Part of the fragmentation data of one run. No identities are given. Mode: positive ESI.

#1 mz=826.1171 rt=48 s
(188.0704,29),(205.0963,7),(622.0287,100),(623.0302,14)

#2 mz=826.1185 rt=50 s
(188.0703,29),(205.0969,8),(622.0282,100),(623.0323,13)

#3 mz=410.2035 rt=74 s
(95.0593,14),(110.0719,11),(130.0692,10),(136.0860,100),(137.0173,6),
(164.0808,50),(226.1234,6),(238.0518,8),(249.1712,11),(261.1038,7),
(273.1447,8),(277.1633,14),(305.0690,7),(339.1669,6)

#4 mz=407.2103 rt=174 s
(84.0819,22),(119.0502,16),(120.0813,28),(129.1035,22),(130.0855,17),
(136.0743,100),(157.0887,14),(207.1134,14),(246.1234,81),(247.1053,32),
(265.1161,15),(274.1157,15),(294.1843,22),(403.1565,19)

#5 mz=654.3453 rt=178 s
(141.0632,6),(155.0821,18),(159.0772,6),(187.0713,8),(197.1276,4),
(212.1393,31),(240.1341,15),(243.1332,13),(284.1241,44),(302.1353,4),
(318.1668,5),(397.2069,7),(415.2192,100),(416.2207,16)

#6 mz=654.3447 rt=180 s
(155.0814,14),(187.0699,10),(197.1249,5),(212.1387,28),(240.1340,10),
(243.1322,18),(256.1295,8),(261.1462,6),(284.1233,47),(285.1285,5),
(318.1625,8),(397.2101,10),(415.2182,100),(416.2223,20)

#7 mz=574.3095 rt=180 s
(104.0565,25),(136.0777,17),(143.1184,19),(171.1108,19),(172.1135,90),
(200.1056,28),(217.1368,100),(218.1492,21),(245.1314,34),(302.1525,35),
(329.1819,27),(346.2051,21),(417.2424,19),(531.2880,19)

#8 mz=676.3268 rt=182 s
(143.1188,4),(203.0987,3),(230.1128,8),(258.1100,4),(282.1199,5),
(347.2707,3),(434.2090,7),(517.2425,4),(521.2088,6),(536.2717,4),
(563.2438,33),(564.2406,10),(638.7448,4),(676.3270,100)

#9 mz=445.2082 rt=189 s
(120.0822,11),(144.0799,15),(156.0776,18),(158.0947,28),(169.0962,11),
(185.1084,100),(186.1109,33),(197.0955,10),(213.1004,24),(231.1201,13),
(235.1089,11),(241.1320,10),(284.1701,25),(325.1199,12)

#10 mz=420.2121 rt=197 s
(98.0943,12),(103.0550,12),(120.0783,16),(134.0601,18),(146.0958,100),
(147.0992,13),(162.0948,19),(167.0220,16),(177.0617,13),(179.0927,17),
(192.0689,13),(208.0613,17),(245.1627,39),(321.1384,26)

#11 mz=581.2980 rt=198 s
(120.0802,82),(121.0832,6),(159.0766,6),(225.1691,12),(231.1128,8),
(265.1546,25),(270.1915,6),(283.1573,7),(313.2336,10),(340.6704,9),
(368.1944,12),(385.2188,100),(386.2213,18),(565.3096,7)

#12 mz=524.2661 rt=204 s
(110.0728,4),(120.0845,5),(182.0957,15),(183.1018,100),(184.1053,12),
(203.0691,6),(220.1237,4),(231.0633,4),(275.2023,4),(280.1535,4),
(320.1620,4)

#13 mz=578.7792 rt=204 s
(120.0811,48),(136.0746,69),(173.1273,16),(217.0815,20),(217.1181,100),
(283.1435,51),(284.1445,10),(286.1013,21),(297.1091,25),(298.1397,10),
(304.1135,25),(311.1427,15),(399.1900,13),(449.1648,10)

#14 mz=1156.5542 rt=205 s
(217.1175,34),(331.1607,29),(412.1810,18),(596.2260,16),(614.2427,20),
(709.3204,19),(727.3316,32),(808.3876,28),(826.3986,34),(922.4311,16),
(923.4215,24),(940.4430,48),(941.4451,22),(1156.5516,100)

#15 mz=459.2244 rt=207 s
(112.1112,22),(130.0679,19),(130.0871,15),(144.0827,19),(158.0966,30),
(164.0671,15),(168.0799,19),(185.1073,100),(186.1123,15),(197.1304,34),
(215.1409,63),(243.1340,20),(298.1906,46),(332.0972,33)

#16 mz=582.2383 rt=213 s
(197.1180,10),(210.1271,15),(211.1337,100),(212.1367,12)

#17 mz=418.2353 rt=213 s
(146.0983,13),(180.1022,23),(183.1020,15),(193.0977,78),(205.0986,14),
(207.1061,16),(224.1081,14),(243.1165,15),(249.1593,44),(276.1972,26),
(293.1539,17),(294.1570,100),(295.1601,13),(418.2294,13)

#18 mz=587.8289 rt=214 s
(143.1184,15),(147.1138,11),(183.1020,16),(187.1434,41),(188.1477,10),
(197.1172,100),(198.1219,22),(215.1391,13),(218.1184,10),(260.1996,10),
(267.1151,11),(343.1596,10),(344.1187,18),(457.2153,11)

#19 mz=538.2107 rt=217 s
(182.0961,5),(183.1062,10),(196.1120,15),(197.1178,100),(198.1197,14),
(458.2505,13),(459.2563,7)

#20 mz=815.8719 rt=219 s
(136.0747,71),(147.0750,75),(213.0862,35),(233.1642,100),(261.1602,73),
(262.1617,27),(310.1398,59),(311.1430,18),(327.1284,38),(374.2451,53),
(445.1683,19),(619.2370,37),(636.2654,59),(637.2574,18)

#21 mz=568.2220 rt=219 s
(196.1118,14),(197.1182,100),(198.1225,11)

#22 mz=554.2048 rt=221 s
(182.0942,11),(183.1020,100),(184.1076,13),(197.1185,4),(410.2310,5)

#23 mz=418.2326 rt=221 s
(180.0976,9),(193.0971,44),(194.1015,10),(205.1007,13),(247.1490,11),
(249.1626,27),(250.1611,9),(275.1372,10),(293.1505,19),(294.1553,100),
(295.1611,12),(321.1788,16),(322.1805,10),(418.2303,27)

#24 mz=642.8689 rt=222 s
(183.1502,27),(187.1418,69),(195.0783,33),(197.1172,31),(211.1423,42),
(212.1042,54),(215.1367,27),(255.1465,39),(278.1127,43),(294.1780,51),
(295.1400,100),(296.1328,32),(312.1891,34),(322.1787,30)

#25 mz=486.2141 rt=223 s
(182.0953,14),(183.1022,100),(184.1050,12),(484.3008,5)

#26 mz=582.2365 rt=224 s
(183.1030,5),(197.1176,4),(210.1276,11),(211.1336,100),(212.1391,15)

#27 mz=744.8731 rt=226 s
(136.0730,28),(162.0905,35),(202.1161,8),(221.1283,8),(249.1237,12),
(262.1416,15),(275.1748,100),(276.1774,12),(292.1435,8),(303.1701,16),
(318.1454,20),(534.2477,12),(647.3350,9),(661.3296,8)

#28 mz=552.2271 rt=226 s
(84.0817,6),(98.0991,4),(120.0788,8),(183.1028,8),(197.1165,28),
(198.1231,9),(211.1322,24),(212.1328,5),(293.2071,4),(471.2617,8),
(472.2699,100),(473.2735,30),(517.3638,4),(535.3684,10)

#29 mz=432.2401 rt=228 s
(137.0816,5),(182.0966,21),(183.1017,100),(184.1051,15),(193.0980,7),
(263.1751,7),(307.1311,5),(308.1736,14)

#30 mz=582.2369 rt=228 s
(116.0697,15),(129.1024,11),(136.0737,21),(183.1016,21),(196.1112,12),
(197.1188,15),(210.1308,27),(211.0972,14),(211.1340,100),(212.1350,27),
(229.1540,16),(336.1581,12),(367.1352,11),(500.2949,11)

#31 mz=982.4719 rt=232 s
(199.1066,14),(227.1027,37),(229.1166,20),(247.1305,11),(298.1393,18),
(356.1444,42),(387.1851,11),(455.2145,10),(473.2243,100),(474.2296,28),
(500.2705,20),(694.3163,10),(797.4016,53),(798.4064,24)

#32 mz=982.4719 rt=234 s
(199.1069,14),(227.1008,33),(229.1191,18),(298.1393,12),(356.1446,38),
(357.2504,11),(387.1867,18),(473.2233,100),(474.2246,23),(500.2744,21),
(536.2510,12),(668.3685,11),(797.4019,30),(798.4051,21)

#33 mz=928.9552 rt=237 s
(216.0971,36),(248.1239,16),(262.1169,10),(317.1470,15),(318.1245,10),
(335.1487,14),(482.1974,22),(483.2007,10),(664.3457,13),(692.3414,32),
(777.4254,17),(805.4175,100),(806.4210,42),(807.4190,9)

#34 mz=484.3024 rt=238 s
(110.0720,7),(111.0742,5),(156.0766,10),(182.0955,44),(183.1012,100),
(367.2253,5),(438.2921,4),(484.2986,37)

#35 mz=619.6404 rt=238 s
(289.9420,8),(311.9442,4),(331.9534,12),(351.9612,8),(393.9709,18),
(413.9789,13),(415.9727,11),(455.9878,17),(457.9810,7),(475.9925,21),
(477.9865,35),(540.0056,100),(541.0054,7),(558.0179,30)

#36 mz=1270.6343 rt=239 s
(154.0643,59),(171.0667,81),(203.0910,31),(264.0977,71),(332.1597,30),
(504.1351,70),(522.1530,100),(523.1572,25),(566.2490,72),(567.2484,45),
(592.3029,52),(705.3900,36),(897.4052,75),(1270.6415,97)

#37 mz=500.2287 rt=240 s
(196.1119,11),(197.1181,100),(198.1219,15)

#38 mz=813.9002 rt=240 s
(120.0794,18),(161.0734,18),(189.0670,14),(212.1001,24),(325.1920,13),
(382.2140,25),(483.2103,12),(586.2951,24),(664.3565,12),(665.3521,14),
(692.3403,27),(777.4232,21),(805.4219,100),(806.4261,41)

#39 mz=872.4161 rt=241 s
(120.0813,30),(136.0747,63),(197.1266,26),(233.1649,49),(242.1482,71),
(243.1351,69),(260.1571,53),(261.1596,100),(278.1100,22),(292.1291,24),
(327.1329,26),(374.2434,38),(742.8340,23),(749.3558,40)

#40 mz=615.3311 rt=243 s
(147.1138,5),(183.1016,10),(197.1163,7),(226.1181,7),(317.2356,5),
(335.2362,8),(340.1584,5),(481.3399,6),(499.3613,12),(517.3604,24),
(518.3684,14),(535.3741,100),(536.3791,15),(537.3796,7)

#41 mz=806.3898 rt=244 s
(120.0816,17),(215.1379,17),(217.0806,20),(219.1489,21),(227.0663,18),
(245.0763,100),(247.1420,17),(298.1421,19),(344.1450,52),(361.1871,24),
(457.2291,19),(719.3728,19),(773.3455,43),(773.8484,42)

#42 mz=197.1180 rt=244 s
(95.0613,5),(131.0544,5),(154.0763,11),(155.0820,47),(156.0859,5),
(167.0833,5),(167.1721,5),(168.0902,5),(180.0813,13),(181.0863,20),
(182.0928,26),(183.0984,9),(195.1027,9),(197.1186,100)

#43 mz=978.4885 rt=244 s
(212.0995,6),(216.0982,8),(219.1347,10),(239.1144,9),(425.1780,6),
(482.1996,17),(664.3387,10),(692.3390,28),(693.3347,10),(777.4265,9),
(805.4195,100),(806.4225,51),(807.4250,14),(826.3749,7)

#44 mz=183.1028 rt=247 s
(116.0613,4),(140.0596,5),(144.0811,4),(153.0685,5),(154.0769,3),
(155.0740,4),(156.0897,4),(165.0700,7),(166.0758,42),(167.0767,26),
(168.0799,15),(180.0822,14),(181.0862,45),(183.1022,100)

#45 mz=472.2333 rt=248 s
(182.0960,13),(183.1025,100),(184.1055,19)

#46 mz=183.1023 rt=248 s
(115.0549,4),(116.0599,4),(140.0595,4),(144.0780,5),(153.0706,5),
(154.0746,8),(165.0686,18),(166.0756,62),(167.0766,23),(168.0779,19),
(169.0624,4),(180.0806,19),(181.0873,63),(183.1022,100)

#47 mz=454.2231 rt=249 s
(182.0951,14),(183.1024,100),(184.1057,15)

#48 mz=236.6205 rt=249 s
(165.0697,7),(166.0766,27),(167.0814,8),(168.0819,5),(181.0874,8),
(182.0964,16),(183.1022,100),(184.1072,21),(199.0735,17)

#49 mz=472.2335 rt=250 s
(182.0959,13),(183.1023,100),(184.1057,13)

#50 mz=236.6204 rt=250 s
(81.0715,5),(165.0743,6),(166.0751,31),(167.0792,7),(181.0880,7),
(182.0960,27),(183.1022,100),(184.1064,14),(199.0714,18)

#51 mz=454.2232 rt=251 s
(182.0926,11),(183.1025,100),(184.1061,28),(197.1183,7),(236.1046,7),
(271.1237,9),(272.1256,11),(333.1718,13),(334.1773,7),(351.1840,29),
(352.1906,17),(369.1924,24),(370.2024,9),(433.1559,8)

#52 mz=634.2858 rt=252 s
(182.0957,7),(183.1022,46),(184.1070,7),(207.1013,14),(225.1125,23),
(249.1133,7),(327.1429,4),(344.1476,13),(345.1552,100),(346.1572,24),
(498.2512,4),(519.3798,8)

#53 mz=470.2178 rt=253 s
(182.0961,11),(183.1021,100),(184.1050,12)

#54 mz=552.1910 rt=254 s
(182.0977,9),(183.1021,100),(184.1031,13),(197.1172,17),(198.1165,4),
(211.1332,5),(225.1164,5),(229.1556,6),(262.0513,7),(263.0592,50),
(264.0617,11),(265.0574,4),(533.3904,7),(550.2666,5)

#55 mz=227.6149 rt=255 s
(131.0711,5),(144.0426,11),(165.0727,9),(166.0756,23),(167.0769,5),
(172.0371,8),(181.0865,8),(182.0933,18),(183.1034,100),(184.1055,17),
(199.0696,8),(200.0760,5)

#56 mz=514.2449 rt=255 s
(197.1181,12),(210.1264,12),(211.1339,100),(212.1360,13)

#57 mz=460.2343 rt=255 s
(87.0455,6),(130.0830,10),(146.0648,6),(156.0762,7),(182.0967,9),
(183.1013,37),(184.1043,16),(184.1310,5),(196.1127,14),(197.1186,100),
(198.1218,5),(206.1233,8),(220.1208,5),(425.2104,6)

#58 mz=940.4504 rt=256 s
(170.1057,7),(182.0964,8),(183.1022,100),(184.1065,11),(233.1590,8),
(261.1565,10),(273.0698,7),(311.2034,7),(357.0950,7),(466.2842,8),
(472.2322,12),(474.2539,8),(482.0704,7),(500.3079,7)

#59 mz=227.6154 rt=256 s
(93.0581,6),(116.0509,12),(165.0685,7),(166.0751,28),(167.0790,9),
(168.0807,8),(172.0390,9),(180.0819,4),(181.0874,9),(182.0972,14),
(183.1026,100),(184.1078,13),(198.0651,5),(199.0744,9)

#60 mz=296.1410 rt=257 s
(120.0807,14),(182.0942,17),(183.1020,31),(196.1122,12),(197.1183,100),
(198.1222,14),(230.1536,15),(231.1545,4)

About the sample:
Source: Mus musculus
Instrument: impact
Study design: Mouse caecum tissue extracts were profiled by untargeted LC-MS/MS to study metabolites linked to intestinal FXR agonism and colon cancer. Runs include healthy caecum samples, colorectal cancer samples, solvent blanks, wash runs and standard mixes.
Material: caecum tissue
Health: healthy
Extract: methanol-water (1:1)
Method: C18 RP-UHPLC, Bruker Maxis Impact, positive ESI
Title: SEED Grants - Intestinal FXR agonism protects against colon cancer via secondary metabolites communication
